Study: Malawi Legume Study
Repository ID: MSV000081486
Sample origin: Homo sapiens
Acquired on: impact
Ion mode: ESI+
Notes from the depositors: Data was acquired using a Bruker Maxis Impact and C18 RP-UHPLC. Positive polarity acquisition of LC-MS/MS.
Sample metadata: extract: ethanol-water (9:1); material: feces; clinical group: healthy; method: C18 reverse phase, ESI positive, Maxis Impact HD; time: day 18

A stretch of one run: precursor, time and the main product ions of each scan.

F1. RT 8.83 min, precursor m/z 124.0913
weak [up to 10%] | 83.0698 115.9684 84.0623 116.9763 107.0678
strong [over 40%] | 124.0927

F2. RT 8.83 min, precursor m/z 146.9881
weak [up to 10%] | 133.9662 104.0519 137.9921
medium [10 to 40%] | 121.9697
strong [over 40%] | 123.9701 146.9855

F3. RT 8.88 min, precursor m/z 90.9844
strong [over 40%] | 88.0149

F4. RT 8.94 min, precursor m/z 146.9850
weak [up to 10%] | 121.9726
medium [10 to 40%] | 133.9644
strong [over 40%] | 123.9714 146.9855

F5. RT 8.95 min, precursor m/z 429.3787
weak [up to 10%] | 291.1291 295.6873 233.1400 427.4324 166.1013 208.9124 268.2693 381.1487 139.0800 180.1211 203.0605 210.1151 191.0351 247.1730 381.8343 398.3910 242.8487 273.8783
medium [10 to 40%] | 158.9695 427.3080 190.9036 303.2278 177.0939 163.1158 83.0911 203.1501 231.0802 258.8958 419.2650 178.1004 244.1689 135.0849 426.7197
strong [over 40%] | 226.9543 165.0959 90.9829

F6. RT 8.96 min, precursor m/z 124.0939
weak [up to 10%] | 83.0691 107.0580 102.9621 115.9708
strong [over 40%] | 124.0926

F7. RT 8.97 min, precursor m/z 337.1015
weak [up to 10%] | 303.3014 107.9706 190.9089 301.2933 296.1219
strong [over 40%] | 337.1059

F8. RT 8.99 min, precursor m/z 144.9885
weak [up to 10%] | 117.9872 123.9674
medium [10 to 40%] | 144.9862 131.9668
strong [over 40%] | 121.9718

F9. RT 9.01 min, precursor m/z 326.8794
weak [up to 10%] | 222.8707 303.8169 155.1174 285.9117 284.2046 325.2664 284.0455 325.1953 262.8976 255.0889 108.9944 284.8232 161.0145 192.9018
medium [10 to 40%] | 261.8929 279.9121 242.8825
strong [over 40%] | 90.9853 158.9701

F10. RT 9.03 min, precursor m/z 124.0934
weak [up to 10%] | 83.0637 84.0872
strong [over 40%] | 124.0929

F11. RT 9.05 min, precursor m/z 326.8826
weak [up to 10%] | 184.8966 190.9108 325.1901 108.9886 138.0713 120.9884 116.9660 194.8699 174.1023 253.9068 118.9477 182.1208 263.8705 185.0290 215.8968 180.0825 276.2830 238.8797 224.8841 302.8252 325.0319 230.8776 191.0380
medium [10 to 40%] | 279.9028 243.8865
strong [over 40%] | 90.9837 158.9689

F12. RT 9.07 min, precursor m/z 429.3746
weak [up to 10%] | 166.1039 90.9510 427.2478 158.9689 289.2161 427.3533 201.1381 177.1360 119.0891 184.8959 277.0097 205.1271 158.9513 182.9010 191.1045 207.1406 226.9148 414.3435 109.1089 140.0701 148.0934 164.0558 387.3298 175.1170 194.0251 176.1185 247.1677 261.1094 334.2073 397.2623
medium [10 to 40%] | 226.9547 165.0968 427.2991 163.1153
strong [over 40%] | 429.3781 90.9838

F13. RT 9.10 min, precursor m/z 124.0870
strong [over 40%] | 119.8619 92.9567 77.0472 107.0654 84.0458

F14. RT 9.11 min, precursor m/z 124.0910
weak [up to 10%] | 83.0656 84.0517 77.0488 82.0718 107.0674
strong [over 40%] | 124.0929

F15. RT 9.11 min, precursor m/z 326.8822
weak [up to 10%] | 190.9022 279.9037 219.2130 265.1428 201.1337 107.9718 238.8936 262.9054 251.9121 115.0791 184.8867 190.0215 281.8888 284.2996 232.9092 236.8942 293.2154 325.1940 211.0353 240.0227 284.8207 215.8896
medium [10 to 40%] | 261.8974
strong [over 40%] | 90.9834 158.9706

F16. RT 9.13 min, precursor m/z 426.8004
weak [up to 10%] | 190.9046 83.0880 117.9650 425.2632 138.0945 337.1720 315.9491 191.1130 215.1420 284.8197 150.1016 205.1215 379.1084 283.0826 386.9898 122.0393 356.1178 235.2474 312.8299 203.1102 302.8301 316.9590 411.2507 162.0727 370.1421 173.0970 186.8985 235.1498 258.8896 359.0405 371.1771
medium [10 to 40%] | 226.9541 165.0967 163.1195 80.9553
strong [over 40%] | 90.9833

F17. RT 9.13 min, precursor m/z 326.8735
weak [up to 10%] | 277.1507 184.8911 191.9027 231.8774 80.0342 90.9489 281.9029 287.0919 212.8853 176.9730 83.0581 92.9685 176.8780 233.9064 159.9749 166.0901 190.9794 238.8840 287.1272 190.9005 284.8135 158.9358 205.8901 310.3170
medium [10 to 40%] | 325.1925 261.8974
strong [over 40%] | 90.9837 158.9712

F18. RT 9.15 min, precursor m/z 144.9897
weak [up to 10%] | 123.9703 85.0452 86.0919 103.9521
medium [10 to 40%] | 144.9862 131.9664
strong [over 40%] | 121.9720

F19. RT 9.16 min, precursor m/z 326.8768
weak [up to 10%] | 263.8888 281.9056 190.9083 279.9093 176.9737 242.8851 191.1917 193.0861 91.9847 210.8869 233.8939 190.9769 264.1955 247.8788 283.1679 311.2032 184.8936 242.8543 262.8635 251.9116 286.9825 91.1192 118.9759 218.9187 220.8659 261.8948
medium [10 to 40%] | 159.9679
strong [over 40%] | 158.9692 90.9836

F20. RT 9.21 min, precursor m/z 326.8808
weak [up to 10%] | 159.9726 191.0218 228.9145 213.9827 95.0572 190.9075 158.9352 325.2744 270.9596 284.2853 192.9157 208.9213 229.0780 251.9149 265.8993 184.8681 280.9096 256.8916 308.3037 252.2266 186.2305 200.8691 260.9104 228.8945 161.1890 279.9029
medium [10 to 40%] | 158.9691 261.9025
strong [over 40%] | 90.9841

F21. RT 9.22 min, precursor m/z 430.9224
weak [up to 10%] | 97.1075 182.9019 167.0794 294.9500 112.0559 191.1151 264.9883 292.9820 359.2911 387.0576 148.0554 227.9558 348.7648 226.9151 429.1824 186.1152 189.1117 365.9928
medium [10 to 40%] | 165.0910 90.9851 429.3713 429.3162 429.2882 184.9038
strong [over 40%] | 226.9559 158.9710

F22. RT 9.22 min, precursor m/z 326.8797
weak [up to 10%] | 208.9265 243.8832 91.9877 111.0863 202.0452 310.1310 108.9936 115.9677 192.8775 232.8779 256.9626 279.9044 283.1570 176.8595 190.9039 215.0339 188.1290 126.9714 261.8983 325.1595 186.9658 116.9767
medium [10 to 40%] | 233.9100
strong [over 40%] | 90.9843 158.9676

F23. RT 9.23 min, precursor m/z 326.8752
weak [up to 10%] | 279.9091 280.9135 263.8911 190.9085 190.9722 234.8827 261.8922 243.8958 325.1054 83.0936 159.9638 89.9108 235.8994 85.1111 256.8961 264.8964 325.1923 238.8804 162.9165 185.8927 232.8569 279.1034 283.1742 303.8252 185.1038 119.9724 245.8832 285.2948 191.9079 168.1350 228.8935 232.9167 285.0697 145.0637
strong [over 40%] | 90.9832 158.9695

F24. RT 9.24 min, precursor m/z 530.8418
weak [up to 10%] | 191.9029 208.9166 294.9477 484.6657 82.9513 362.9721 160.9737 302.8215 352.0518 530.8416 334.8163 198.8630 511.0057 159.9703 200.9245 213.9801 107.9760 252.8936 324.9447 447.3106 104.9991 176.0312 228.9601 284.8131 505.0007 80.9530 226.9148 488.1667 185.8904 410.9628
medium [10 to 40%] | 90.9838 529.3043 190.9050 184.8895
strong [over 40%] | 226.9559 158.9698

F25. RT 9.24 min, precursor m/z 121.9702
medium [10 to 40%] | 122.0796 122.1046 121.0768
strong [over 40%] | 121.9717

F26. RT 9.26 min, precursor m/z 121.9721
weak [up to 10%] | 115.1407 105.0755
strong [over 40%] | 121.9728

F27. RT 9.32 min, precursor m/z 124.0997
medium [10 to 40%] | 115.9724 116.9693
strong [over 40%] | 83.0709

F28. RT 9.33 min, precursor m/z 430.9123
weak [up to 10%] | 184.8972 226.9255 247.1792 226.9988 429.2561 163.1196 360.2330 294.9432 294.9944 92.9848 346.7868 352.9931 227.9502 260.9044 336.3006 414.3354 218.9296 371.2431 261.1131 240.9119 252.8708
medium [10 to 40%] | 158.9680 429.3235 429.3686 90.9857 192.0906 429.2913 205.1263 362.9248 428.2578
strong [over 40%] | 226.9548

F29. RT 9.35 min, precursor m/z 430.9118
weak [up to 10%] | 293.2119 288.1454 227.9378 169.0377 271.1948 343.0941 172.9876 261.1061 262.8694 345.2791 90.9681 172.0905 226.8932 297.1557 369.3049 262.8949 105.0055 240.0533 361.0674 389.2137 205.1975 342.7479 365.1339 429.0683 182.9008 320.8688 388.8538
medium [10 to 40%] | 429.2762 158.9653 429.3793 429.3221 294.9352 362.9301 165.0962
strong [over 40%] | 226.9569 90.9827

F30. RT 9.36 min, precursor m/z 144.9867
weak [up to 10%] | 123.9689 100.9552
medium [10 to 40%] | 144.9872 131.9676
strong [over 40%] | 121.9716
